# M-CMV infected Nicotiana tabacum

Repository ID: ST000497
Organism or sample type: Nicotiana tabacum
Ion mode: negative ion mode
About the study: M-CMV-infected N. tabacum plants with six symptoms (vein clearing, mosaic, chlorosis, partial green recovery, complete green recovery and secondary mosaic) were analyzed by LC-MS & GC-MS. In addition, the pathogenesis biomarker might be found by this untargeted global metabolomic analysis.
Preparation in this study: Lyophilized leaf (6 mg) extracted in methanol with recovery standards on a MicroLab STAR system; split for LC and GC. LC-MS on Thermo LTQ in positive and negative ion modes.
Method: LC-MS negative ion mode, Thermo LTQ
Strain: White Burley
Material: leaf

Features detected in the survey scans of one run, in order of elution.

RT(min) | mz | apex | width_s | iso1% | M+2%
2.56 | 398.3 | 7.4e2 | 3 | - | -
2.56 | 497.1 | 6.7e2 | 2 | - | -
2.57 | 361.2 | 1.8e3 | 2 | - | -
2.57 | 433.2 | 1.5e3 | 2 | - | -
2.57 | 397.2 | 1.5e3 | 2 | - | -
2.57 | 320.2 | 1.0e3 | 3 | - | -
2.57 | 329.1 | 7.4e2 | 8 | - | -
2.58 | 365.3 | 1.8e3 | 3 | 36 | -
2.58 | 714.4 | 1.7e3 | 2 | 54 | -
2.58 | 489.4 | 7.9e2 | 3 | - | -
2.59 | 125.0 | 5.6e3 | 3 | - | -
2.59 | 247.1 | 1.4e3 | 4 | - | -
2.59 | 324.2 | 7.1e2 | 3 | - | -
2.60 | 499.4 | 3.6e3 | 2 | 28 | -
2.60 | 219.1 | 2.2e3 | 4 | - | -
2.60 | 538.9 | 7.4e2 | 2 | - | -
2.61 | 340.4 | 7.0e2 | 6 | - | -
2.61 | 405.1 | 1.7e3 | 4 | 31 | -
2.61 | 403.3 | 1.3e3 | 2 | - | -
2.61 | 662.6 | 1.1e3 | 4 | - | -
2.62 | 214.1 | 3.0e3 | 4 | - | -
2.62 | 215.1 | 2.7e3 | 3 | 16 | -
2.62 | 405.3 | 8.4e2 | 5 | - | -
2.63 | 275.9 | 1.0e3 | 3 | - | -
2.63 | 553.2 | 7.7e2 | 2 | 55 | -
2.63 | 920.3 | 7.3e2 | 3 | - | -
2.63 | 240.1 | 6.8e2 | 22 | - | -
2.64 | 265.1 | 2.7e3 | 2 | 23 | -
2.64 | 518.3 | 9.7e2 | 2 | - | -
2.64 | 672.4 | 7.5e2 | 4 | - | -
2.64 | 673.5 | 7.3e2 | 4 | - | -
2.64 | 291.1 | 6.9e2 | 8 | - | -
2.65 | 371.1 | 2.6e3 | 2 | 35 | -
2.65 | 351.2 | 2.0e3 | 3 | 29 | 23
2.65 | 252.1 | 9.1e2 | 2 | - | -
2.65 | 429.2 | 7.5e2 | 2 | - | -
2.65 | 314.4 | 6.9e2 | 8 | - | -
2.66 | 375.1 | 1.5e3 | 3 | - | -
2.66 | 311.1 | 1.4e3 | 2 | - | -
2.66 | 86.1 | 1.2e3 | 13 | - | -
2.66 | 239.0 | 1.2e3 | 30 | - | -
2.66 | 523.3 | 9.5e2 | 2 | - | -
2.66 | 463.3 | 8.6e2 | 3 | 45 | -
2.66 | 337.1 | 7.6e2 | 2 | - | -
2.66 | 822.3 | 7.4e2 | 3 | - | -
2.66 | 275.1 | 7.3e2 | 7 | - | -
2.66 | 235.0 | 3.7e3 | 2 | - | -
2.66 | 354.9 | 2.6e3 | 1 | - | -
2.66 | 435.3 | 1.7e3 | 3 | - | -
2.66 | 526.2 | 1.3e3 | 2 | - | -
2.66 | 212.1 | 1.1e3 | 10 | - | -
2.66 | 335.2 | 9.7e2 | 3 | - | -
2.66 | 409.3 | 7.3e2 | 6 | - | -
2.66 | 370.3 | 6.8e2 | 4 | - | -
2.67 | 222.7 | 2.0e3 | 5 | - | -
2.68 | 243.1 | 2.8e3 | 2 | - | -
2.68 | 365.1 | 2.0e3 | 2 | 24 | -
2.68 | 481.3 | 9.1e2 | 2 | - | -
2.69 | 467.3 | 2.0e3 | 2 | - | -
2.69 | 341.0 | 1.6e3 | 2 | - | -
2.70 | 431.3 | 1.5e3 | 2 | - | -
2.70 | 465.2 | 1.1e3 | 3 | - | -
2.70 | 487.1 | 7.0e2 | 4 | - | -
2.70 | 222.2 | 1.4e3 | 2 | - | -
2.70 | 407.2 | 1.3e3 | 2 | 32 | -
2.70 | 325.1 | 7.6e2 | 6 | - | -
2.71 | 235.1 | 4.2e3 | 2 | - | -
2.71 | 358.2 | 1.1e3 | 4 | - | -
2.71 | 357.1 | 1.0e3 | 3 | - | -
2.71 | 619.2 | 1.0e3 | 2 | - | -
2.71 | 517.2 | 8.8e2 | 12 | - | -
2.71 | 520.3 | 7.5e2 | 5 | - | -
2.72 | 305.0 | 3.0e3 | 2 | 20 | -
2.72 | 415.1 | 3.0e3 | 2 | - | -
2.72 | 271.1 | 2.6e3 | 2 | - | -
2.73 | 458.4 | 1.3e3 | 2 | - | -
2.73 | 324.2 | 9.6e2 | 5 | - | -
2.73 | 495.4 | 8.1e2 | 8 | - | -
2.73 | 460.4 | 7.6e2 | 3 | - | -
2.73 | 278.4 | 6.8e2 | 6 | - | -
2.74 | 236.2 | 1.4e3 | 7 | - | -
2.74 | 417.4 | 1.3e3 | 3 | - | -
2.75 | 111.2 | 2.9e3 | 8 | - | -
2.75 | 367.2 | 2.0e3 | 4 | - | -
2.75 | 648.0 | 8.8e2 | 1 | - | -
2.75 | 402.2 | 8.8e2 | 5 | - | -
2.76 | 236.9 | 5.1e3 | 2 | 15 | -
2.76 | 243.1 | 4.6e3 | 2 | 24 | -
2.76 | 389.2 | 4.1e3 | 2 | 18 | -
2.76 | 471.0 | 1.4e3 | 3 | - | -
2.76 | 350.2 | 1.1e3 | 4 | - | -
2.76 | 625.7 | 1.0e3 | 4 | - | -
2.76 | 372.7 | 8.0e2 | 7 | - | -
2.76 | 553.0 | 7.4e2 | 3 | - | -
2.77 | 351.1 | 1.7e3 | 1 | - | -
2.77 | 603.3 | 7.3e2 | 5 | - | -
2.78 | 683.1 | 5.4e3 | 2 | 30 | 13
2.78 | 291.1 | 2.7e3 | 2 | 22 | -
2.78 | 347.1 | 1.8e3 | 2 | - | -
2.78 | 250.3 | 1.6e3 | 14 | - | -
2.78 | 500.7 | 9.1e2 | 4 | 48 | -
2.78 | 248.6 | 6.9e2 | 7 | - | -
2.79 | 441.1 | 1.7e3 | 3 | 31 | -
2.79 | 486.3 | 8.2e2 | 5 | - | -
2.79 | 428.4 | 7.4e2 | 3 | - | -
2.79 | 494.5 | 9.3e2 | 2 | - | -
2.79 | 267.0 | 8.1e2 | 25 | - | -
2.79 | 431.0 | 8.0e2 | 4 | - | -
2.79 | 446.6 | 7.3e2 | 9 | - | -
2.80 | 549.2 | 1.9e3 | 2 | 34 | -
2.80 | 156.1 | 1.2e3 | 10 | - | -
2.80 | 395.1 | 1.1e3 | 3 | - | -
2.80 | 240.1 | 7.1e2 | 7 | - | -
2.82 | 697.1 | 3.4e3 | 2 | 36 | 9
2.82 | 316.3 | 8.4e2 | 8 | - | -
2.82 | 460.3 | 8.0e2 | 4 | - | -
2.82 | 301.2 | 6.7e2 | 4 | - | -
2.83 | 370.2 | 1.4e3 | 2 | - | -
2.83 | 362.2 | 7.4e2 | 9 | - | -
2.83 | 515.0 | 6.9e2 | 4 | - | -
2.83 | 329.1 | 1.6e3 | 2 | - | -
2.84 | 146.0 | 5.5e3 | 45 | - | -
2.84 | 425.2 | 9.3e2 | 5 | - | -
2.84 | 477.3 | 7.9e2 | 2 | - | -
2.84 | 468.4 | 7.8e2 | 8 | - | -
2.84 | 454.4 | 6.9e2 | 3 | - | -
2.84 | 478.2 | 6.8e2 | 6 | - | -
2.85 | 212.3 | 1.4e3 | 7 | - | -
2.85 | 265.1 | 1.1e3 | 3 | - | -
2.85 | 236.3 | 1.0e3 | 3 | - | -
2.85 | 629.6 | 9.2e2 | 2 | - | -
2.85 | 639.2 | 7.9e2 | 3 | - | -
2.86 | 200.1 | 2.9e3 | 2 | - | -
2.86 | 389.2 | 2.4e3 | 5 | 29 | -
2.86 | 424.4 | 7.1e2 | 5 | - | -
2.86 | 843.5 | 6.9e2 | 2 | - | -
2.87 | 263.1 | 2.3e3 | 2 | - | -
2.87 | 303.1 | 2.3e3 | 2 | - | -
2.87 | 247.0 | 2.1e3 | 2 | 27 | -
2.87 | 479.3 | 1.7e3 | 2 | 36 | -
2.87 | 413.2 | 1.3e3 | 3 | - | -
2.87 | 313.1 | 1.2e3 | 2 | - | -
2.87 | 264.2 | 8.9e2 | 10 | - | -
2.88 | 472.9 | 2.7e3 | 3 | - | -
2.88 | 807.2 | 2.7e3 | 2 | 46 | -
2.88 | 222.2 | 1.4e3 | 9 | - | -
2.88 | 442.3 | 7.3e2 | 6 | - | -
2.88 | 471.8 | 7.2e2 | 2 | - | -
2.88 | 514.4 | 9.5e2 | 2 | - | -
2.88 | 373.1 | 9.4e2 | 10 | - | -
2.88 | 334.2 | 8.9e2 | 2 | - | -
2.88 | 295.1 | 8.3e2 | 7 | - | -
2.89 | 469.1 | 1.0e3 | 4 | - | -
2.89 | 838.2 | 9.6e2 | 2 | - | -
2.89 | 405.1 | 7.8e2 | 7 | - | -
2.89 | 818.7 | 7.3e2 | 2 | - | -
2.89 | 418.3 | 7.1e2 | 10 | - | -
2.89 | 450.5 | 7.0e2 | 6 | - | -
2.90 | 387.1 | 4.2e3 | 4 | - | -
2.90 | 299.2 | 1.6e3 | 2 | - | -
2.90 | 430.4 | 1.6e3 | 3 | - | -
2.90 | 431.2 | 1.6e3 | 2 | 41 | -
2.90 | 235.1 | 1.2e3 | 7 | - | -
2.91 | 160.4 | 1.8e3 | 4 | - | -
2.91 | 391.2 | 8.9e2 | 5 | - | -
2.91 | 371.2 | 8.0e2 | 2 | - | -
2.91 | 370.5 | 7.0e2 | 3 | - | -
2.92 | 205.0 | 3.5e3 | 2 | - | -
2.92 | 229.0 | 2.9e3 | 6 | - | -
2.92 | 333.0 | 2.7e3 | 2 | - | -
2.92 | 296.1 | 1.1e3 | 3 | - | -
2.92 | 462.4 | 9.8e2 | 4 | - | -
2.92 | 379.3 | 1.8e3 | 2 | - | -
2.92 | 388.2 | 1.3e3 | 4 | - | -
2.92 | 377.4 | 6.9e2 | 3 | - | -
2.93 | 260.9 | 4.7e3 | 3 | - | -
2.93 | 437.0 | 3.6e3 | 3 | 37 | -
2.93 | 403.2 | 2.6e3 | 3 | - | -
2.93 | 451.1 | 2.5e3 | 2 | 28 | -
2.93 | 385.2 | 2.2e3 | 3 | 30 | -
2.93 | 259.0 | 2.0e3 | 3 | - | -
2.93 | 438.9 | 2.0e3 | 4 | - | -
2.93 | 493.4 | 1.9e3 | 2 | - | -
2.93 | 641.2 | 1.4e3 | 2 | - | -
2.93 | 642.1 | 1.4e3 | 4 | 62 | -
2.93 | 502.8 | 7.5e2 | 5 | - | -
2.93 | 578.2 | 7.3e2 | 3 | - | -
2.93 | 922.4 | 7.0e2 | 6 | - | -
2.94 | 622.3 | 4.6e3 | 3 | 50 | -
2.94 | 233.9 | 4.4e3 | 2 | - | -
2.94 | 819.0 | 3.7e3 | 2 | - | -
2.94 | 636.3 | 3.3e3 | 2 | 42 | -
2.94 | 236.1 | 3.1e3 | 3 | - | -
2.94 | 841.1 | 3.0e3 | 2 | 54 | -
2.94 | 600.3 | 2.8e3 | 2 | 27 | 26
2.94 | 415.3 | 2.5e3 | 3 | - | -
2.94 | 823.1 | 2.4e3 | 3 | - | -
2.94 | 439.2 | 2.4e3 | 3 | 32 | -
2.94 | 423.2 | 2.0e3 | 3 | - | -
2.94 | 453.1 | 1.9e3 | 3 | - | -
